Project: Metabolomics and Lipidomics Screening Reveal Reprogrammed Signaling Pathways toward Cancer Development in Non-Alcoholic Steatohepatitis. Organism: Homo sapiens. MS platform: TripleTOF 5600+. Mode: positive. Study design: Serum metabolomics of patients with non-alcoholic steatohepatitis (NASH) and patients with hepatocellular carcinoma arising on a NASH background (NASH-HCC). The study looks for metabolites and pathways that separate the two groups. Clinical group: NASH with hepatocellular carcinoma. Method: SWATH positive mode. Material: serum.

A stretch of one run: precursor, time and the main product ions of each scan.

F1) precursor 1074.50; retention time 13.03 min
m/z,Rel. Int.
1051.012,1000
1053.059,934
1051.798,869
1051.555,825
1050.810,746
1052.449,729

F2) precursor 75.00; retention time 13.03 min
m/z,Rel. Int.
59.048,1000
53.000,192
61.034,149
69.044,126
53.036,84
72.080,80
60.080,74
60.051,73
70.063,71
55.057,42

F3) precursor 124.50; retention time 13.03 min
m/z,Rel. Int.
118.086,1000
59.050,496
58.067,356
121.030,310
73.065,294
108.078,291
65.038,284
107.076,200
110.057,167
72.078,157
93.063,153
55.053,144
77.040,139
109.102,138
91.056,118
99.043,105
114.095,103
122.083,97
111.086,93
113.061,93
117.061,87
60.055,81
119.083,78
57.070,73
106.063,72
84.960,65
80.940,63
80.050,63
121.080,58
115.060,56
114.064,56
109.009,55
59.071,54
102.092,53
79.058,47
89.060,41

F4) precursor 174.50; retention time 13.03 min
m/z,Rel. Int.
127.038,1000
99.043,865
120.082,466
149.026,461
141.077,419
170.100,416
157.094,398
97.968,391
167.065,366
107.074,329
132.082,323
115.056,316
163.042,316
171.106,308
171.150,294
135.046,288
158.160,283
135.103,274
53.038,259
112.894,251
105.072,243
84.959,240
81.032,234
152.058,232
151.111,232
150.030,229
130.066,229
59.048,218
133.100,217
145.064,213
158.098,208
133.062,203
114.893,202
143.086,197
77.038,197
91.056,192

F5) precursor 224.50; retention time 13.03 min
m/z,Rel. Int.
205.159,1000
175.150,809
149.024,711
127.040,565
220.184,490
165.055,452
163.076,403
121.096,299
183.104,262
211.173,248
99.042,236
117.070,233
105.035,221
129.070,221
133.102,216
173.079,207
168.083,204
55.054,203
159.065,199
215.097,188
210.187,187
209.098,185
81.070,175
77.038,170
214.130,167
160.091,162
221.082,160
135.115,159
109.100,158
119.084,157
67.055,153
141.002,153
200.111,152
177.127,152
95.085,147
181.085,145

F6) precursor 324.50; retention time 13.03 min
m/z,Rel. Int.
316.249,1000
85.027,319
317.253,313
257.175,171
315.143,41

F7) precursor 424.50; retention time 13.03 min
m/z,Rel. Int.
414.308,1000
321.266,841
411.180,726
409.194,589
401.238,580
414.272,541
410.195,473
112.896,463
341.020,451
359.260,443
371.219,427
221.086,398
399.288,398
413.288,385
415.233,385
354.250,375
353.256,355
417.154,342
415.272,342
369.245,341
412.213,340
277.030,333
350.259,332
133.100,297
417.268,295
413.226,294
203.139,284
249.233,281
185.123,273
407.205,270
341.247,268
295.105,268
403.168,267
295.252,266
389.248,264
227.205,252

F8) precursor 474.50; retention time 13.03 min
m/z,Rel. Int.
341.018,1000
445.119,956
429.089,629
464.286,483
446.118,428
342.019,389
465.281,306
369.121,292
447.123,283
431.090,255
207.031,240
430.087,233
471.200,213
455.201,201
147.064,193
295.100,193
457.247,186
459.276,179
324.982,176
454.282,170
443.271,167
415.309,162
470.267,157
469.227,156
455.355,138
443.113,136
209.033,136
343.017,134
461.220,133
462.156,132
445.285,130
222.083,130
221.087,129
459.192,123
149.044,123
440.326,121

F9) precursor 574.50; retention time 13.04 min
m/z,Rel. Int.
568.245,1000
569.251,723
299.136,583
285.121,464
287.133,220
550.283,213
551.232,209
551.286,168
567.267,165
553.270,163
552.301,152
570.248,145
565.235,144
300.140,140
522.248,138
555.262,138
560.437,132
282.116,131
563.304,123
491.219,120
301.149,116
556.206,113
562.317,108
551.490,106
470.260,103
389.258,103
563.226,103
556.269,97
286.126,96
563.376,93
572.294,93
559.485,92
557.291,91
553.197,91
523.296,89
509.230,87

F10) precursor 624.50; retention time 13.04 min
m/z,Rel. Int.
610.180,1000
345.144,777
299.140,714
611.190,693
355.072,660
612.184,399
356.071,388
617.264,305
613.204,257
609.348,250
401.302,232
607.266,226
221.083,215
608.360,197
615.257,185
611.286,174
601.249,166
266.996,158
621.510,155
606.206,148
608.278,148
605.360,142
346.149,135
402.316,135
357.067,132
605.285,130
619.488,126
381.326,122
300.144,122
517.243,120
618.222,119
612.360,119

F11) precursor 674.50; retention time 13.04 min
m/z,Rel. Int.
429.166,1000
529.208,663
299.139,602
665.246,559
651.291,464
629.232,422
511.206,370
649.248,299
653.379,288
315.105,273
647.236,268
430.170,264
663.287,260
630.238,253
648.242,247
666.259,245
653.213,217
547.220,213
655.380,200
429.092,190
669.199,188
631.248,188
671.213,182
587.212,181
657.236,181
667.357,177
645.214,174
657.335,165
652.393,154
530.211,153
650.259,144
666.142,140
664.276,135
300.141,134
341.021,134
333.147,129

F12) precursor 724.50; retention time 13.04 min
m/z,Rel. Int.
721.215,1000
719.234,859
703.197,672
722.224,395
720.228,324
120.080,289
701.220,289
517.116,279
515.108,263
159.090,254
86.096,254
702.218,208
704.205,200
129.103,195
705.217,191
499.101,169
717.363,157
245.079,147
516.120,141
669.198,134
311.020,133
702.459,125
486.183,119
720.422,118
707.312,116
664.358,108
604.355,107
701.364,107

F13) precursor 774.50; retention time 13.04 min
m/z,Rel. Int.
159.093,1000
120.081,971
129.104,697
762.903,586
763.416,545
86.097,486
763.911,470
764.413,395
130.061,374
770.355,340
70.066,324
683.866,290
627.332,284
217.080,282
767.610,272
740.392,268
722.417,265
753.419,263
765.373,260
719.378,258
764.234,252
759.431,252
720.397,251
231.113,247
758.927,244

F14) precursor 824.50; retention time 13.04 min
m/z,Rel. Int.
120.082,1000
129.104,813
159.094,762
86.097,581
806.459,452
763.403,439
810.288,401
804.454,399
807.873,385
805.664,378
70.066,370
812.816,369
805.550,363
815.469,360
806.793,359
762.905,354
809.023,349
806.651,348
796.422,330
812.423,329
814.444,318
805.071,317
783.424,292
810.926,292
807.700,292
719.892,290
811.410,288
814.916,288
810.435,287
808.364,277
807.441,276

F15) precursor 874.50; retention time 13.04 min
m/z,Rel. Int.
856.890,1000
855.415,712
857.882,712
159.092,690
120.082,674
129.103,651
857.469,642
854.344,625
856.745,612
86.097,591
858.742,547
859.286,543
763.419,520
863.999,503
855.089,471
859.137,462
855.526,439
762.906,430
853.152,420
855.727,407
864.231,402
854.451,400
864.498,387
860.434,386
859.459,377
858.130,376
863.726,372
855.638,361
856.167,355
851.822,350

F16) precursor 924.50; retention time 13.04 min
m/z,Rel. Int.
910.734,1000
912.065,961
908.062,801
911.878,750
909.458,630
910.211,605
913.498,496
909.317,433
910.930,404
908.865,380
910.496,363
914.577,347
911.408,345
911.566,330
906.692,326
913.309,316
914.677,314
129.102,309
910.610,300
909.631,297
913.981,290
912.470,287
159.091,286
909.225,286
908.285,278
917.504,275
120.081,271
920.498,269

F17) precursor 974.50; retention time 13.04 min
m/z,Rel. Int.
972.101,1000
972.969,738
971.938,623
970.615,598
970.738,376
972.755,345
970.502,283
972.527,266
969.274,249
974.502,233
970.921,210
366.139,195
969.075,193
972.362,180
955.665,157
971.466,155
971.386,155
657.243,153
970.371,147
120.081,141

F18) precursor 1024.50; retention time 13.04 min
m/z,Rel. Int.
1009.567,1000
1006.681,935
1008.153,761
1012.523,731
1006.841,723
1005.291,715
1008.006,619
1008.334,541
1006.503,440
1008.956,432
1004.795,370
1011.147,370
1013.925,344
1008.259,328
1011.047,323
1009.104,313
1011.837,283
1010.548,280
1012.029,253
1006.122,247
1003.705,246
1009.707,237
1012.763,231
1010.884,223
1005.600,217
1011.637,214
1009.272,214
1009.924,210
1005.826,201
1007.070,200
1005.153,199
1010.381,198
1012.883,198

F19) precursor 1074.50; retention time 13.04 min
m/z,Rel. Int.
1051.513,1000
1051.381,690
1053.033,688
657.239,683
366.138,663
1051.754,564
1052.485,550
1059.047,530
1067.440,526

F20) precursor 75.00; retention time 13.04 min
m/z,Rel. Int.
59.050,1000
61.033,156
53.002,130
60.080,68
69.045,65
53.040,61
73.064,57
56.048,46
67.056,45

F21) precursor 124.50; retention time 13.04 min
m/z,Rel. Int.
118.086,1000
58.066,558
59.050,429
121.030,354
91.054,333
65.039,292
121.074,213
55.055,156
73.069,155
115.070,148
72.081,130
77.038,122
114.094,118
100.081,111
92.051,106
84.052,102
83.061,101
53.040,101
103.053,99
51.024,99
108.071,86
70.065,81
79.053,74
71.928,70
67.041,68
59.074,65
119.095,60
112.893,59
106.068,43

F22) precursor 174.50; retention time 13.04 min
m/z,Rel. Int.
127.041,1000
99.045,709
161.098,646
84.960,607
91.055,552
149.021,525
165.067,482
105.035,468
117.062,463
135.042,422
155.090,399
131.076,367
163.040,361
151.136,361
135.114,359
107.085,348
93.068,336
158.096,323
73.065,322
170.094,315
133.105,309
95.086,300
105.068,290
77.038,283
88.021,277
162.114,273
125.099,269
69.071,268
81.035,266
107.049,250
159.089,236
57.070,234
156.077,233
109.100,224
163.134,223
121.092,222

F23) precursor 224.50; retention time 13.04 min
m/z,Rel. Int.
205.158,1000
149.022,885
127.038,689
99.042,527
95.083,427
220.180,371
163.074,364
207.152,353
159.064,341
193.157,341
175.147,336
147.113,283
181.084,280
219.171,264
207.031,263
105.031,252
195.106,249
217.110,245
129.068,226
59.048,225
145.098,225
211.168,211
206.166,203
176.150,199
91.053,198
183.100,191
109.099,187
81.069,183
177.127,177
133.097,173
83.085,172
165.054,171
55.053,167
67.053,165
119.082,163
222.118,154

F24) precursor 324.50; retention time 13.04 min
m/z,Rel. Int.
316.248,1000
317.251,268
85.028,254
257.174,180
318.256,48
155.144,41
269.174,41

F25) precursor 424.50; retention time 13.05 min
m/z,Rel. Int.
414.302,1000
415.313,484
341.254,400
409.185,287
415.250,279
112.894,258
185.122,251
413.288,236
407.178,232
419.228,226
416.211,225
149.026,218
403.302,210
171.140,207
417.261,205
173.135,201
417.215,193
406.323,190
335.236,183
353.238,178
221.088,173
318.245,168
421.330,162
411.171,160
389.272,156
405.259,147
404.241,147
401.328,147
339.264,146
355.275,139
301.114,137
207.031,137
252.149,133
411.238,128

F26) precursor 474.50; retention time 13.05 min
m/z,Rel. Int.
341.017,1000
445.122,926
429.088,622
431.094,343
467.178,332
221.087,328
446.125,325
342.022,291
454.284,286
447.118,277
464.286,259
343.018,236
430.089,225
458.305,223
369.123,216
450.147,213
453.223,207
470.277,203
414.306,197
463.148,193
73.047,189
339.269,188
455.295,184
207.033,183
463.287,169
456.300,167
370.124,158
471.166,145
281.048,144
455.216,144
445.273,142
147.067,141
432.091,139
369.208,128
185.128,127
449.122,126

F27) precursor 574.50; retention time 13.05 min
m/z,Rel. Int.
568.246,1000
299.141,765
285.129,479
569.254,419
550.285,353
551.293,320
287.135,231
470.279,218
557.311,196
567.292,193
560.251,185
569.349,172
552.237,170
555.260,163
566.349,145
553.254,144
286.127,141
561.258,139
561.388,138
551.216,137
300.143,136
491.220,136
301.157,130
204.084,127
355.266,126
552.301,118
554.340,117
471.269,108
357.274,105
563.294,105
508.231,101
570.276,100
565.383,99
282.118,98
572.248,93

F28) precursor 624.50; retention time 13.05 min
m/z,Rel. Int.
610.188,1000
345.146,942
355.071,633
611.193,555
612.189,463
615.250,409
299.140,393
356.072,371
613.190,307
617.249,283
346.157,272
608.280,208
607.308,202
221.084,191
616.155,185
605.261,178
429.175,160
357.073,159
613.329,144
601.213,142
267.002,137
433.329,136
577.525,130
609.437,126
417.339,120
415.028,109
428.165,106
615.442,104
572.180,100
619.500,98
281.050,98
300.148,97
516.231,95
618.378,93
614.163,92

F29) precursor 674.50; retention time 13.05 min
m/z,Rel. Int.
429.171,1000
299.141,772
529.213,734
629.226,673
665.241,611
647.236,515
315.101,448
511.196,420
429.100,337
631.238,310
651.297,303
430.180,282
547.222,268
587.223,257
649.247,253
669.205,253
648.247,238
359.129,236
666.252,235
530.218,231
663.268,219
664.306,213
630.232,197
668.361,186
531.218,186
333.142,174
605.237,167
300.146,163
671.215,160
665.332,153
341.017,133
301.150,129
667.328,126
653.384,124
366.139,122
657.260,120

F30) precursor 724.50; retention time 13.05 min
m/z,Rel. Int.
719.228,1000
721.209,646
720.239,403
703.218,362
515.105,314
722.220,245
701.217,225
120.080,211
129.101,169
86.095,151
311.017,150
705.221,150
499.113,144
710.179,142
159.092,132
719.388,113
136.076,109
567.310,107
704.193,106
517.122,103
217.083,100
70.065,99
709.406,95
669.200,93
684.342,91
706.388,90
309.125,84
704.305,79
245.076,77
691.402,75
667.353,74
707.357,74
644.836,73
516.108,72
706.242,70
596.331,70
